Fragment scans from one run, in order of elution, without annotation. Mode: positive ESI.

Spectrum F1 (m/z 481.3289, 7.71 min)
481.3297 100
479.3153 3

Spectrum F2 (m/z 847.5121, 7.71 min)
847.5173 100
845.5013 43
313.2733 23
275.2016 10
605.4758 10
367.2432 8
844.4874 8
184.0732 8
314.2765 7
519.2927 7
273.1836 7
365.2338 6
293.2092 4
349.2391 4

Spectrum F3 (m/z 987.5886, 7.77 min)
987.5880 100
985.5690 42
984.5537 6
983.5526 4
659.3595 3
289.1815 3

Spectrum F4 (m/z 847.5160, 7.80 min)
845.5004 100
847.5140 84
184.0732 9
313.2757 8
844.4963 8
519.2918 7
843.4814 6
275.2058 6
349.1958 5
569.2937 5
567.2762 5
273.1815 5

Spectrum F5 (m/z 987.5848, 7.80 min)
987.5870 100
985.5718 69
513.3468 4

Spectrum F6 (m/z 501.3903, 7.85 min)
501.3922 100
499.3724 26

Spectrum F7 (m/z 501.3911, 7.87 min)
501.3911 100
499.3737 16
498.3651 5

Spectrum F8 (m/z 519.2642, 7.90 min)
519.2635 100
516.3740 7
433.1497 6
517.3779 4

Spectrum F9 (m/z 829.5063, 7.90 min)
829.5068 100
184.0718 32
535.2877 13
313.2730 6
645.4734 6
507.4038 6
769.4560 6
826.5179 5
767.4526 4
669.4182 4

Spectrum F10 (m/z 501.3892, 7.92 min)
501.3911 100
499.3778 25
498.3681 4

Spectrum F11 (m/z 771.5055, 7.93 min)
609.4504 100
610.4561 58
771.5095 25
539.3714 9
611.4586 9
517.4052 8
535.4128 7
769.4034 5
591.4382 5
592.4597 5
769.4847 5
259.2022 5
185.1355 4
363.2642 4

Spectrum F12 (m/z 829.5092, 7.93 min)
829.5078 100
184.0732 21
535.2888 16
536.2831 4
645.4700 3
333.2401 2
687.6284 2
826.5187 2
769.4672 2
767.4498 2

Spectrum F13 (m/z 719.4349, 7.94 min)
719.4357 100
519.2950 10
441.2158 6
313.2765 4

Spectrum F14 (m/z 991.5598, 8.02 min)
991.5598 100
988.5723 11
987.5748 9
989.5934 9
532.2599 5

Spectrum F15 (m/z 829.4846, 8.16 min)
827.4880 100
273.1844 34
184.0744 34
347.2241 24
313.2737 21
585.4491 12
145.1003 9
245.1363 6
153.0930 5

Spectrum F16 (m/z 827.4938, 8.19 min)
827.4925 100
273.1856 21
313.2734 18
347.2209 16
519.2988 14
184.0727 11
585.4544 8
217.1567 7
255.1724 5
825.4775 4
549.2594 4
825.5344 4
605.3996 4
147.0813 4

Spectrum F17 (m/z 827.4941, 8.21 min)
827.4898 100
347.2208 23
184.0738 22
313.2679 16
585.4504 16
549.2665 12
273.1873 12
217.1595 10
519.2928 7
825.5402 7
824.5389 6
365.2347 5
550.2789 5

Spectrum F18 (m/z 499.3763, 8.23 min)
499.3763 100
497.3590 29
497.2758 18

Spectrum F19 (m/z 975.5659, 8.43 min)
975.5682 100
353.2736 6
681.3535 3
644.0088 3

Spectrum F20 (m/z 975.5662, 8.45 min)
975.5668 100
353.2662 4
681.3405 3
697.3410 2
698.3416 2
644.0083 2

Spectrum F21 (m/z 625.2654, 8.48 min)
622.0291 100
623.0333 23
540.0042 13
625.2648 7
558.0160 6
477.9902 5

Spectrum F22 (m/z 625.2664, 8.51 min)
622.0291 100
623.0323 24
540.0060 13
558.0172 5
477.9888 5

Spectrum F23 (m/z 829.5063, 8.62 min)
829.5103 100
184.0738 21
687.6295 8
313.2769 7
519.2919 7
827.4884 7
551.2735 5
275.1992 5

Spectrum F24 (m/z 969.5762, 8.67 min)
969.5776 100
713.3328 8
659.3574 4

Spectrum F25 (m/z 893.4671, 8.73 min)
893.4690 100
583.2554 10
889.5143 9
890.5090 5
629.4777 5

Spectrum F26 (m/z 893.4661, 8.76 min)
893.4653 100
583.2554 10
890.4956 10
283.0170 9
630.4780 7
889.5098 7
629.4720 6
631.4849 5

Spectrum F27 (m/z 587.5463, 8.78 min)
587.5484 100
533.2542 63
505.2243 13
460.2244 10
461.2295 10
447.2090 6
564.2419 6
487.2541 6

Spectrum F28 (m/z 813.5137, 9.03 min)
813.5131 100
184.0726 10
519.2928 6
535.2896 5
536.2939 3
759.4694 2
520.2997 2
635.4661 2

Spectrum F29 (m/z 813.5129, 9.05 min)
813.5121 100
535.2863 8
519.2921 7
520.2949 3
184.0699 3
536.2889 2
335.2581 1
317.2095 1
497.3118 1
521.2898 1
703.4484 1
537.2932 1

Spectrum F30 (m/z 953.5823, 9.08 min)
953.5823 100
697.3429 5
814.5153 2
659.3808 2
660.3759 2
698.3530 1
813.5208 1

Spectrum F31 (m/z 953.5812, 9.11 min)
953.5799 100
697.3346 3
659.3619 2
814.5346 2
813.5119 2
587.5599 1

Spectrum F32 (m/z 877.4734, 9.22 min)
877.4713 100
583.2513 9
621.2303 6

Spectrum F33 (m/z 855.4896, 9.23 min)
611.4632 100
612.4683 37
837.4791 26
838.4857 14
353.2679 13
613.4717 13
579.2782 10
373.2326 8
230.9922 5

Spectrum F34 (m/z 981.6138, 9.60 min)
981.6110 100
979.6398 4

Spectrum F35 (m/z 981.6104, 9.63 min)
981.6144 100
979.5954 8
861.4786 5

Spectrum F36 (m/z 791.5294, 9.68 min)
791.5289 100
184.0727 43
535.2901 13
621.3054 12
198.9747 9
185.0768 7
497.3123 7
611.4730 6
536.2852 5

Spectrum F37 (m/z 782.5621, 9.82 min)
184.0727 100
782.5670 30
195.0025 18
146.9804 18
599.4990 17
723.4891 15
185.0777 15
724.5110 11
765.4714 9
578.5284 7
164.9917 6
600.4828 6

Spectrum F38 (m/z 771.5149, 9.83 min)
184.0720 100
195.0018 18
756.5560 14
771.5237 5
757.5515 5

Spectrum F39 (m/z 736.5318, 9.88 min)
736.5344 100
184.8863 3
734.5487 3
184.0728 2
733.5436 2

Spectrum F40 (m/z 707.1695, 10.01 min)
707.1688 100
200.9509 5

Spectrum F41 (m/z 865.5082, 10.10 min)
797.5175 100
798.5203 66
799.5243 14
519.2924 8
559.2816 5
797.4207 5

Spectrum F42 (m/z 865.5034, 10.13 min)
797.5178 100
798.5236 54
519.2911 13
799.5253 12

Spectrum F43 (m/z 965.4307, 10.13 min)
797.5173 100
798.5188 52
195.0863 18
799.5289 12
519.2914 9

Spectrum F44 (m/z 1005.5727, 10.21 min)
937.5886 100
938.5875 55
939.5936 20

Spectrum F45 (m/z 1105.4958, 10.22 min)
937.5889 100
938.5889 69
939.5914 19
313.2754 5

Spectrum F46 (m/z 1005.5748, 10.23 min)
937.5845 100
938.5914 63
939.5915 17

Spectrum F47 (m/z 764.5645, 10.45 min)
764.5635 100
184.0727 22
317.8792 3
761.5851 3

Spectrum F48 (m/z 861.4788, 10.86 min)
861.4762 100
583.2485 11
605.2385 8
317.8716 5

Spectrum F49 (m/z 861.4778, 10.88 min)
861.4772 100
583.2477 14
605.2270 11
859.1988 7
584.2552 4
226.9480 4
858.5840 4
295.8943 4

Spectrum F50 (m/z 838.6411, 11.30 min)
838.6373 100
226.9516 5
680.6170 4
662.5973 4
317.8791 3

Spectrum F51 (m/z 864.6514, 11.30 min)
864.6520 100
861.4764 15
226.9489 7
727.5949 4
317.8745 4

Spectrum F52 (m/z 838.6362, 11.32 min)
838.6383 100
662.6128 3
317.8769 3
680.6200 3
280.2606 2
226.9511 2

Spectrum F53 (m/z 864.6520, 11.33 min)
864.6522 100
861.4692 6
317.8788 6
862.4797 5
727.5949 4

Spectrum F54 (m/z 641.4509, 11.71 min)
233.0754 100
641.4499 87
234.0771 12
317.8755 7
295.8912 7
235.0908 6
220.9477 5
300.9518 5
393.9264 5
263.9564 5
283.2619 4
325.9489 4
368.9380 4

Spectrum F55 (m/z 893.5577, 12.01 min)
539.2415 100
540.2439 40
893.5550 38
615.2592 18
616.2588 13
559.5184 9
541.2445 8
560.5185 5
226.9476 5
614.2416 5
759.5886 4

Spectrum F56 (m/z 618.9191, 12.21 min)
540.0074 100
615.5836 55
477.9910 49
616.5804 44
237.9810 41
393.9705 26
558.0211 20
152.9639 18
455.9803 17
195.9696 15
413.9748 15

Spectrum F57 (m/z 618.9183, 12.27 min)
540.0044 100
616.5831 94
615.5875 57
477.9857 47
558.0074 40
476.0000 35
415.9705 34
413.9793 31
152.9617 30
158.9613 23

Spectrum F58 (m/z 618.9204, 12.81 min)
540.0062 100
558.0075 30
615.5790 28
477.9955 28
368.9553 24
237.9828 19

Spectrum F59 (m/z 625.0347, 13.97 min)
622.0291 100
623.0318 19
540.0056 12
477.9889 5
558.0157 4

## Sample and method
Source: Camellia sinensis
MS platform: maXis
Treatment: no brewing (dry leaves)
Strain: White tea
Brand: Numi
Extract: ethanol-water (19:1)
Method: C18 RP-UHPLC, maXis Impact HD, ESI positive
Material: dry tea leaves
Data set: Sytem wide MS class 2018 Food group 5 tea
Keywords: tea, food, GFOP
